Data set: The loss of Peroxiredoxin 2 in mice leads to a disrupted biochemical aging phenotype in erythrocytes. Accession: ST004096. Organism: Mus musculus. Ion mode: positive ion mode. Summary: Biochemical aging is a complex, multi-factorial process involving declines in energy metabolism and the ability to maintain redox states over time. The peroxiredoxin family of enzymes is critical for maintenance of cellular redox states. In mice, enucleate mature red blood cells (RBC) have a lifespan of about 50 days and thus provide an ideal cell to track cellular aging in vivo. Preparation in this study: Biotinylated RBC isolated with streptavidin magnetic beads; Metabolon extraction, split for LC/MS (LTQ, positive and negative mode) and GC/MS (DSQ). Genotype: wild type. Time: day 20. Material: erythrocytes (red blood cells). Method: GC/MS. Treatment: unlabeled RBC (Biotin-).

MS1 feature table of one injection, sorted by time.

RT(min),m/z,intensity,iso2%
11.57,190.2,1.8e5,-
11.57,202.9,1.7e5,-
11.57,133.0,1.4e5,-
11.57,149.1,1.4e5,-
11.57,117.2,1.3e5,-
11.57,129.2,1.2e5,-
11.57,96.2,1.2e5,-
11.57,103.0,1.1e5,-
11.57,318.9,9.7e4,-
11.57,218.3,8.7e4,-
11.57,131.2,8.5e4,-
11.57,333.1,8.4e4,-
11.57,263.2,7.9e4,-
11.57,187.5,6.3e4,-
11.58,319.3,2.1e5,-
11.58,188.3,1.4e5,-
11.58,203.3,1.3e5,-
11.58,72.0,1.1e5,-
11.58,116.1,6.6e4,-
11.58,116.6,6.4e4,-
11.59,69.1,6.6e4,-
11.61,70.0,1.0e5,-
11.62,77.0,2.6e5,-
11.62,89.9,1.4e5,-
11.62,132.1,7.8e4,-
11.62,71.2,3.1e5,-
11.62,69.1,2.1e5,-
11.62,78.1,2.0e5,-
11.62,56.2,2.0e5,-
11.62,89.5,1.9e5,-
11.62,65.1,1.7e5,-
11.62,85.1,1.7e5,-
11.62,119.1,1.6e5,-
11.62,77.2,1.4e5,-
11.62,134.2,1.3e5,-
11.62,117.0,1.2e5,-
11.62,106.1,1.2e5,-
11.62,97.2,8.7e4,-
11.62,74.1,8.4e4,-
11.62,103.0,6.9e4,-
